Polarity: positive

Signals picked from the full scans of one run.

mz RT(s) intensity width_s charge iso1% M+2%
531.0 3645 1.8e5 48 - - -
553.5 3648 2.1e5 15 - - -
542.9 3648 2.0e5 124 - - -
766.7 3648 2.0e5 36 - - -
431.1 3648 1.9e5 56 - - -
610.4 3648 1.8e5 56 - - -
422.1 3651 3.4e5 44 - - -
438.9 3654 1.9e5 67 - - -
541.7 3654 1.9e5 24 - - -
644.7 3657 2.2e5 27 - - -
652.8 3657 1.9e5 30 - - -
599.7 3657 1.9e5 26 - - -
490.3 3660 3.9e5 82 - - -
525.0 3660 2.4e5 46 - - -
533.3 3663 2.1e5 54 - - -
601.1 3663 1.8e5 21 - - -
413.0 3666 2.2e5 35 - - -
427.0 3666 2.0e5 37 - - -
524.0 3669 2.7e5 43 - - -
516.6 3669 2.4e5 31 - - -
529.0 3669 2.2e5 40 - - -
551.5 3669 2.0e5 26 - - -
586.8 3669 1.9e5 47 - - -
515.6 3669 1.8e5 76 - - -
562.3 3672 3.2e5 25 - - -
534.4 3672 2.6e5 46 - - -
519.3 3672 2.0e5 70 - - -
538.8 3672 1.9e5 38 - - -
582.1 3672 1.9e5 44 - - -
759.3 3674 2.9e5 31 - - -
504.5 3674 2.6e5 28 - - -
666.9 3674 1.9e5 26 - - -
578.0 3677 2.4e5 58 - - -
535.0 3677 2.1e5 102 - - -
490.7 3677 2.1e5 43 - - -
517.4 3680 2.1e5 26 - - -
529.9 3683 2.0e5 40 - - -
646.6 3683 1.9e5 57 - - -
370.1 3683 1.9e5 55 - - -
566.1 3683 1.9e5 31 - - -
642.5 3685 2.0e5 43 - - -
399.4 3685 1.9e5 23 - - -
401.3 3688 3.4e5 49 - - -
393.0 3688 2.4e5 55 - - -
371.5 3688 2.1e5 29 - - -
585.1 3688 2.0e5 69 - - -
575.3 3691 1.8e5 29 - - -
685.4 3691 1.8e5 34 - - -
560.0 3694 2.1e5 65 - - -
489.8 3694 2.1e5 40 - - -
371.0 3694 2.0e5 93 - - -
461.9 3700 2.3e5 35 - - -
618.7 3700 2.0e5 29 - - -
565.6 3700 1.9e5 52 - - -
505.0 3703 2.3e5 34 - - -
557.8 3703 2.3e5 32 - - -
676.8 3703 2.2e5 60 - - -
464.4 3703 2.1e5 23 - - -
513.6 3703 1.9e5 58 - - -
611.1 3706 3.5e5 49 - - -
406.1 3706 1.9e5 55 - - -
379.0 3709 2.7e5 58 1 41 -
629.1 3709 2.3e5 56 - - -
635.1 3709 2.0e5 23 - - -
527.1 3712 2.2e5 49 - - -
405.2 3717 2.4e5 86 - - -
793.4 3717 2.0e5 20 - - -
502.9 3717 1.9e5 37 - - -
685.1 3717 1.9e5 17 - - -
764.8 3720 3.7e5 23 - - -
582.7 3723 2.9e5 12 - - -
642.7 3723 1.9e5 23 - - -
475.3 3723 1.9e5 20 - - -
514.7 3723 1.9e5 61 - - -
551.4 3726 2.4e5 25 - - -
616.6 3726 2.0e5 17 - - -
695.5 3726 1.9e5 32 - - -
765.6 3729 3.0e5 43 1 78 -
556.1 3729 2.8e5 48 - - -
529.4 3729 2.3e5 53 - - -
530.5 3729 2.2e5 14 1 49 -
804.8 3729 2.1e5 55 - - -
627.4 3729 1.9e5 31 - - -
547.0 3732 2.3e5 17 - - -
845.6 3732 2.0e5 22 - - -
564.7 3735 3.7e5 52 - - -
548.8 3735 3.0e5 65 - - -
539.9 3735 2.7e5 31 - - -
604.2 3735 2.3e5 31 - - -
581.0 3735 2.0e5 22 - - -
538.0 3735 1.9e5 90 - - -
779.1 3737 3.6e5 23 - - -
544.0 3737 2.3e5 19 - - -
549.9 3737 2.1e5 108 - - -
462.2 3737 1.9e5 25 - - -
756.0 3740 3.4e5 11 - - -
677.9 3740 2.9e5 60 1 45 -
580.4 3740 2.5e5 41 - - -
576.1 3740 2.5e5 36 - - -
601.1 3740 2.3e5 25 - - -
602.2 3740 2.1e5 22 - - -
557.8 3740 2.1e5 14 - - -
572.5 3740 2.0e5 31 - - -
583.6 3740 2.0e5 55 - - -
502.0 3740 1.9e5 87 - - -
926.8 3743 3.5e5 44 - - -
523.7 3743 3.0e5 41 - - -
682.3 3743 3.0e5 37 - - -
573.3 3743 2.9e5 39 - - -
661.0 3743 2.5e5 41 - - -
633.2 3743 2.4e5 43 - - -
610.0 3743 2.1e5 21 - - -
884.8 3743 2.0e5 20 - - -
568.0 3743 2.0e5 23 - - -
670.6 3745 3.0e5 22 - - -
535.6 3745 2.3e5 44 - - -
622.9 3745 2.3e5 38 - - -
677.6 3745 2.3e5 56 - - -
477.1 3745 2.2e5 38 - - -
630.2 3745 2.2e5 46 - - -
360.0 3745 2.1e5 113 - - -
709.1 3745 1.9e5 41 - - -
805.3 3745 1.9e5 44 - - -
884.3 3748 3.3e5 31 1 66 -
607.7 3748 2.9e5 32 - - -
595.8 3748 2.9e5 18 - - -
375.9 3748 2.5e5 137 - - -
555.6 3748 2.4e5 87 - - -
656.1 3748 2.3e5 74 - - -
525.6 3748 2.2e5 29 - - -
615.8 3748 2.2e5 37 - - -
767.6 3748 2.1e5 30 - - -
783.9 3748 2.1e5 18 - - -
671.9 3748 1.9e5 16 - - -
716.7 3750 4.1e5 18 1 48 -
518.2 3750 3.4e5 38 - - -
731.7 3750 2.9e5 20 - - -
505.2 3750 2.7e5 41 - - -
557.2 3750 2.6e5 83 - - -
576.8 3750 2.4e5 23 - - -
588.7 3750 2.2e5 22 - - -
742.8 3750 2.2e5 20 1 62 -
720.1 3750 2.2e5 22 - - -
728.5 3750 2.1e5 52 - - -
927.8 3750 2.0e5 35 - - -
716.1 3753 3.8e5 43 - - -
585.6 3753 3.5e5 31 - - -
654.5 3753 3.0e5 30 - - -
702.3 3753 3.0e5 22 - - -
639.2 3753 2.6e5 10 - - -
691.0 3753 2.6e5 31 - - -
474.7 3753 2.6e5 20 - - -
738.4 3753 2.4e5 43 - - -
661.5 3753 2.4e5 31 - - -
665.7 3753 2.2e5 57 - - -
794.6 3753 2.2e5 26 - - -
597.0 3753 2.2e5 79 - - -
651.7 3753 2.2e5 41 - - -
704.4 3753 1.9e5 22 - - -
945.6 3753 1.9e5 17 - - -
429.0 3753 1.8e5 105 - - -
674.9 3755 3.9e5 22 - - -
533.3 3755 3.9e5 12 - - -
565.8 3755 3.3e5 15 - - -
571.1 3755 3.0e5 31 - - -
708.6 3755 2.9e5 20 - - -
528.9 3755 2.5e5 20 - - -
713.1 3755 2.4e5 25 - - -
686.2 3755 2.3e5 17 - - -
736.9 3755 2.2e5 34 - - -
712.2 3755 2.1e5 30 - - -
558.3 3755 1.9e5 40 - - -
888.9 3758 3.4e5 35 1 56 -
717.1 3758 3.3e5 28 1 42 -
587.5 3758 3.3e5 80 - - -
654.9 3758 3.0e5 49 - - -
521.1 3758 3.0e5 37 - - -
641.6 3758 3.0e5 28 - - -
925.2 3758 2.9e5 12 - - -
893.3 3758 2.6e5 43 - - -
503.4 3758 2.5e5 123 - - -
663.6 3758 2.4e5 54 - - -
792.3 3758 2.4e5 20 - - -
528.2 3758 2.4e5 62 - - -
754.0 3758 2.4e5 17 - - -
487.7 3758 2.3e5 46 - - -
677.0 3758 2.3e5 33 - - -
619.7 3758 2.3e5 49 - - -
640.6 3758 2.2e5 41 - - -
613.3 3758 2.2e5 39 - - -
658.7 3758 2.1e5 83 - - -
662.2 3758 2.0e5 17 - - -
685.5 3758 1.9e5 45 - - -
695.6 3760 3.7e5 35 - - -
937.1 3760 3.5e5 40 - - -
636.8 3760 3.5e5 25 - - -
640.0 3760 3.3e5 10 - - -
474.3 3760 3.3e5 35 - - -
528.5 3760 2.8e5 35 - - -
625.7 3760 2.6e5 54 - - -
568.5 3760 2.5e5 35 - - -
719.3 3760 2.5e5 20 - - -
676.7 3760 2.5e5 53 - - -
892.0 3760 2.4e5 17 - - -
504.2 3760 2.4e5 38 - - -
724.4 3760 2.4e5 12 - - -
794.9 3760 2.4e5 10 - - -
596.4 3760 2.4e5 28 - - -
893.7 3760 2.3e5 38 - - -
872.6 3760 2.2e5 30 - - -
448.2 3760 1.9e5 22 - - -
791.0 3760 1.9e5 20 - - -
642.2 3763 4.0e5 19 - - -
463.1 3763 3.5e5 33 - - -
547.5 3763 3.3e5 58 - - -
643.5 3763 3.2e5 25 - - -
684.0 3763 3.2e5 25 - - -
631.7 3763 3.2e5 41 - - -
694.5 3763 3.0e5 40 - - -
602.3 3763 2.7e5 10 - - -
745.4 3763 2.7e5 43 - - -
620.8 3763 2.3e5 58 - - -
645.8 3763 2.3e5 35 - - -
699.3 3763 2.3e5 35 - - -
760.1 3763 2.2e5 22 1 71 -
375.3 3763 2.0e5 44 - - -
652.8 3763 2.0e5 22 - - -
612.3 3765 4.1e5 25 - - -
715.7 3765 3.8e5 25 - - -
924.7 3765 3.8e5 30 - - -
684.9 3765 3.6e5 28 - - -
694.2 3765 3.3e5 56 - - -
778.8 3765 3.2e5 33 - - -
540.5 3765 2.7e5 20 - - -
623.8 3765 2.7e5 28 - - -
727.5 3765 2.5e5 65 - - -
542.5 3765 2.5e5 96 - - -
464.5 3765 2.4e5 12 - - -
522.2 3765 2.4e5 20 - - -
754.8 3765 2.2e5 53 - - -
577.4 3767 3.0e5 40 - - -
635.5 3767 2.9e5 43 - - -
578.5 3767 2.9e5 38 - - -
675.6 3767 2.4e5 22 - - -
724.0 3767 2.3e5 68 - - -
936.5 3767 2.2e5 13 - - -
605.6 3767 2.1e5 48 - - -
720.6 3767 2.1e5 21 - - -
496.4 3767 2.0e5 91 - - -
594.1 3767 2.0e5 40 - - -
746.0 3767 2.0e5 51 - - -
846.2 3767 2.0e5 18 - - -
691.7 3767 1.9e5 20 - - -
734.7 3767 1.9e5 61 - - -
517.1 3767 1.9e5 62 - - -
514.4 3767 1.9e5 17 - - -
701.8 3770 3.9e5 55 - - -
695.1 3770 3.1e5 18 - - -
917.1 3770 3.0e5 50 - - -
907.8 3770 2.5e5 30 1 53 -
663.1 3770 2.5e5 53 - - -
651.2 3770 2.5e5 82 - - -
764.6 3770 2.4e5 30 - - -
567.3 3770 2.4e5 26 - - -
954.7 3770 2.2e5 33 1 54 -
652.2 3770 2.2e5 82 - - -
766.8 3770 2.2e5 23 - - -
807.6 3770 2.1e5 23 - - -
492.4 3770 2.1e5 73 - - -
732.3 3770 2.0e5 28 - - -
432.1 3770 2.0e5 46 - - -
574.5 3773 3.7e5 13 - - -
641.8 3773 3.4e5 10 - - -
844.4 3773 3.4e5 23 - - -
925.7 3773 3.3e5 46 - - -
618.7 3773 3.2e5 56 - - -
659.8 3773 2.8e5 31 - - -
443.5 3773 2.8e5 34 1 48 -
588.9 3773 2.7e5 29 - - -
779.9 3773 2.6e5 48 - - -
747.2 3773 2.4e5 20 1 74 -
733.4 3773 2.2e5 20 - - -
692.9 3773 2.2e5 82 - - -
713.8 3773 2.2e5 23 - - -
634.4 3773 2.1e5 28 - - -
665.3 3773 2.1e5 30 - - -
743.6 3773 2.0e5 21 - - -
604.7 3773 2.0e5 16 - - -
741.1 3773 1.9e5 51 - - -
750.9 3773 1.9e5 40 - - -
900.7 3773 1.9e5 60 - - -
755.9 3773 1.9e5 18 - - -
690.5 3773 1.9e5 13 - - -
549.2 3775 2.5e5 35 - - -
698.4 3775 2.3e5 48 - - -
644.1 3775 2.2e5 16 - - -
710.7 3775 2.2e5 33 - - -
718.7 3775 2.1e5 34 - - -
611.6 3778 3.8e5 23 - - -
844.7 3778 3.3e5 16 - - -
635.9 3778 3.0e5 43 - - -
576.4 3778 2.9e5 20 - - -
724.9 3778 2.5e5 33 - - -
618.3 3778 2.4e5 16 - - -
704.4 3778 2.4e5 18 - - -
712.7 3778 2.4e5 71 - - -
565.4 3778 2.3e5 25 - - -
630.3 3778 2.1e5 15 - - -
637.4 3778 2.1e5 18 - - -
749.9 3778 2.0e5 51 - - -
508.8 3778 2.0e5 58 - - -
440.3 3778 1.9e5 37 - - -
593.6 3780 3.4e5 36 - - -
917.9 3780 2.6e5 53 - - -
683.6 3780 2.3e5 41 1 68 -
514.1 3780 2.1e5 18 - - -
780.8 3780 2.0e5 18 - - -
610.6 3780 2.0e5 50 - - -
669.2 3780 1.9e5 55 - - -
583.2 3783 3.8e5 43 1 59 -
538.7 3783 2.7e5 28 - - -
708.0 3783 2.4e5 43 - - -
719.8 3783 2.3e5 18 - - -
678.6 3783 2.3e5 25 - - -
421.9 3783 2.3e5 13 - - -
624.3 3783 2.3e5 23 - - -
590.8 3783 2.3e5 90 - - -
607.2 3785 2.7e5 38 - - -
563.4 3785 2.6e5 20 - - -
648.5 3785 2.4e5 21 - - -
766.3 3785 2.2e5 34 - - -
524.1 3785 2.0e5 23 - - -
691.0 3785 1.9e5 20 - - -
541.8 3785 1.9e5 33 - - -
497.5 3785 1.9e5 55 - - -
576.1 3788 3.4e5 18 - - -
729.8 3788 3.2e5 38 - - -
421.2 3788 2.9e5 41 - - -
845.2 3788 2.7e5 13 - - -
790.0 3788 2.5e5 21 - - -
443.3 3788 2.3e5 25 - - -
640.2 3788 2.1e5 20 - - -
685.2 3788 1.8e5 23 - - -
554.2 3791 3.6e5 91 - - -
575.6 3791 3.2e5 26 - - -
464.0 3791 3.0e5 18 - - -
590.0 3791 2.7e5 46 - - -
580.0 3791 2.5e5 18 - - -
628.6 3791 2.3e5 71 - - -
451.6 3791 2.0e5 36 - - -
696.4 3791 1.9e5 31 - - -
603.3 3791 1.9e5 34 - - -
582.0 3794 3.1e5 31 - - -
691.7 3794 2.2e5 18 - - -
577.8 3794 2.1e5 23 - - -
723.4 3794 2.0e5 10 - - -
703.6 3796 3.4e5 15 - - -
537.1 3796 3.1e5 56 - - -
748.9 3796 2.6e5 27 - - -
547.0 3796 2.3e5 25 - - -
750.4 3796 2.1e5 20 - - -
664.2 3798 2.8e5 66 - - -
520.1 3798 2.5e5 31 - - -
699.1 3798 2.2e5 23 - - -
684.8 3798 2.1e5 20 - - -
532.2 3798 2.1e5 28 - - -
720.2 3798 2.0e5 12 1 74 -
661.0 3798 2.0e5 18 - - -
431.1 3801 3.5e5 41 - - -
460.7 3801 2.6e5 38 - - -
828.8 3801 2.3e5 12 - - -
576.8 3801 2.2e5 28 - - -
414.9 3801 2.1e5 42 - - -
495.9 3801 2.0e5 33 - - -
428.5 3801 1.9e5 23 - - -
702.6 3803 4.0e5 48 - - -
556.3 3803 3.1e5 33 - - -
714.0 3803 2.4e5 18 - - -
682.7 3803 2.4e5 29 - - -
406.5 3803 1.9e5 30 - - -
480.7 3806 2.1e5 30 - - -
697.7 3806 2.1e5 20 - - -
737.6 3806 1.9e5 27 - - -
423.4 3808 3.2e5 43 - - -
523.9 3808 3.0e5 35 - - -
621.1 3808 2.2e5 20 - - -
679.4 3808 2.1e5 20 - - -
527.8 3808 2.0e5 25 - - -
778.6 3808 1.9e5 33 - - -
536.3 3811 2.7e5 41 - - -
716.9 3811 2.7e5 15 - - -
897.7 3811 2.3e5 13 - - -
611.3 3813 3.7e5 20 - - -
573.9 3813 3.3e5 20 - - -
571.6 3813 3.3e5 24 - - -
719.5 3813 2.8e5 15 - - -
713.5 3813 2.7e5 51 - - -
519.7 3813 2.6e5 14 - - -
641.9 3813 2.4e5 33 - - -
440.1 3813 2.4e5 17 - - -
